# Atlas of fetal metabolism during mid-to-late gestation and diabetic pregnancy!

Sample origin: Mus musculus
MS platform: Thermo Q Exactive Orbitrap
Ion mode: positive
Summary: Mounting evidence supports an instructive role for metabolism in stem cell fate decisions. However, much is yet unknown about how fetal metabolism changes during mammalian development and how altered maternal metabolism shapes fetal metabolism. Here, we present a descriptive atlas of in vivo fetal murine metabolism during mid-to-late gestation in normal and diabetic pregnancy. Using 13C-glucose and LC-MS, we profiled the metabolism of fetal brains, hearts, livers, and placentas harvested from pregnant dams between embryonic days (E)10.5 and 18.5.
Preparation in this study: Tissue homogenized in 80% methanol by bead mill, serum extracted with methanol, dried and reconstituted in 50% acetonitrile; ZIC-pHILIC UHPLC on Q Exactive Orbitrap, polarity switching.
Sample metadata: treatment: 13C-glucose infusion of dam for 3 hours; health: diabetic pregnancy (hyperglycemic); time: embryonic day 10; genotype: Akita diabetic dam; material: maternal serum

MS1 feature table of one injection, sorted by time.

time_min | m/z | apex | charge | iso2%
5.43 | 483.0440 | 4.9e4 | - | -
5.43 | 318.2765 | 4.3e4 | - | -
5.43 | 661.0767 | 3.7e4 | - | -
5.43 | 512.1441 | 3.7e4 | - | -
5.43 | 461.0328 | 3.6e4 | - | -
5.43 | 630.1101 | 3.5e4 | - | -
5.43 | 201.0641 | 3.5e4 | - | -
5.43 | 307.1123 | 3.2e4 | - | -
5.43 | 639.0930 | 2.5e4 | - | -
5.43 | 201.0323 | 2.4e4 | - | -
5.43 | 196.0797 | 2.1e4 | - | -
5.43 | 171.1371 | 2.1e4 | - | -
5.43 | 758.5652 | 1.9e4 | - | -
5.43 | 181.0852 | 1.8e4 | - | -
5.48 | 396.1068 | 2.9e5 | 1 | -
5.48 | 239.0071 | 2.5e5 | - | -
5.48 | 645.1033 | 2.4e5 | 1 | -
5.48 | 526.1597 | 2.2e5 | 1 | -
5.48 | 212.1275 | 1.9e5 | - | -
5.48 | 518.1741 | 1.7e5 | 1 | -
5.48 | 529.2168 | 1.2e5 | 1 | -
5.48 | 212.1786 | 8.9e4 | - | -
5.48 | 653.0890 | 7.2e4 | - | -
5.48 | 276.1946 | 7.1e4 | - | -
5.48 | 170.1159 | 5.5e4 | - | -
5.48 | 525.1632 | 5.4e4 | - | -
5.48 | 656.1454 | 5.0e4 | - | -
5.48 | 359.1830 | 4.6e4 | - | -
5.48 | 185.1642 | 4.1e4 | - | -
5.48 | 604.1370 | 3.9e4 | - | -
5.48 | 487.1764 | 2.8e4 | - | -
5.48 | 213.1588 | 1.9e4 | - | -
5.53 | 118.1209 | 3.3e5 | 1 | -
5.53 | 282.1184 | 2.0e5 | 1 | -
5.53 | 212.1744 | 1.3e5 | - | -
5.53 | 158.0442 | 8.1e4 | - | -
5.53 | 259.0525 | 6.9e4 | - | -
5.53 | 527.0508 | 6.6e4 | - | -
5.53 | 421.1066 | 4.6e4 | - | -
5.53 | 170.1497 | 3.9e4 | - | -
5.53 | 166.1069 | 3.5e4 | - | -
5.53 | 104.0820 | 3.5e4 | - | -
5.53 | 102.0915 | 3.0e4 | - | -
5.53 | 104.0985 | 2.7e4 | - | -
5.53 | 130.0495 | 2.6e4 | - | -
5.53 | 160.9660 | 2.6e4 | - | -
5.53 | 188.0910 | 2.3e4 | - | -
5.53 | 430.2528 | 2.1e4 | - | -
5.53 | 326.1161 | 2.1e4 | - | -
5.53 | 189.1131 | 2.0e4 | - | -
5.53 | 278.1223 | 2.0e4 | - | -
5.58 | 118.1193 | 3.3e5 | 1 | -
5.58 | 356.2163 | 2.0e5 | 1 | -
5.58 | 422.1030 | 1.8e5 | 1 | -
5.58 | 445.0591 | 1.4e5 | - | -
5.58 | 292.1490 | 1.3e5 | - | -
5.58 | 327.0064 | 8.5e4 | - | -
5.58 | 339.1748 | 5.3e4 | - | -
5.58 | 212.0807 | 5.1e4 | - | -
5.58 | 667.0844 | 4.1e4 | - | -
5.58 | 587.0165 | 3.9e4 | - | -
5.58 | 168.0649 | 3.9e4 | - | -
5.58 | 244.1103 | 3.7e4 | - | -
5.58 | 500.2944 | 3.6e4 | - | -
5.58 | 104.0587 | 3.2e4 | - | -
5.58 | 216.1222 | 3.2e4 | - | -
5.58 | 165.1128 | 2.9e4 | - | -
5.58 | 399.3562 | 2.4e4 | - | -
5.58 | 605.0271 | 2.4e4 | - | -
5.58 | 304.1486 | 2.1e4 | - | -
5.58 | 111.0206 | 1.8e4 | - | -
5.58 | 278.1333 | 1.7e4 | - | -
5.58 | 282.1532 | 1.7e4 | - | -
5.63 | 118.0816 | 3.2e5 | - | -
5.63 | 118.0826 | 2.6e5 | - | -
5.63 | 124.0866 | 2.0e5 | - | -
5.63 | 164.0733 | 1.2e5 | - | -
5.63 | 272.0880 | 1.1e5 | - | -
5.63 | 500.0799 | 7.1e4 | - | -
5.63 | 171.0890 | 6.1e4 | - | -
5.63 | 228.1220 | 4.5e4 | - | -
5.63 | 245.0759 | 3.9e4 | - | -
5.63 | 127.0498 | 3.8e4 | - | -
5.63 | 182.1017 | 3.3e4 | - | -
5.63 | 217.1538 | 3.0e4 | - | -
5.63 | 104.0596 | 3.0e4 | - | -
5.63 | 235.1641 | 3.0e4 | - | -
5.63 | 212.0776 | 2.4e4 | - | -
5.63 | 145.0967 | 2.4e4 | - | -
5.63 | 197.0526 | 2.4e4 | - | -
5.63 | 404.0925 | 2.0e4 | - | -
5.63 | 657.1994 | 1.8e4 | - | -
5.63 | 238.0735 | 1.7e4 | - | -
5.63 | 298.0940 | 1.7e4 | - | -
5.68 | 616.1740 | 3.2e5 | 1 | 11
5.68 | 733.2523 | 2.6e5 | 1 | -
5.68 | 341.1724 | 1.5e5 | - | -
5.68 | 212.0126 | 1.3e5 | - | -
5.68 | 155.0098 | 1.0e5 | - | -
5.68 | 245.0151 | 9.0e4 | - | -
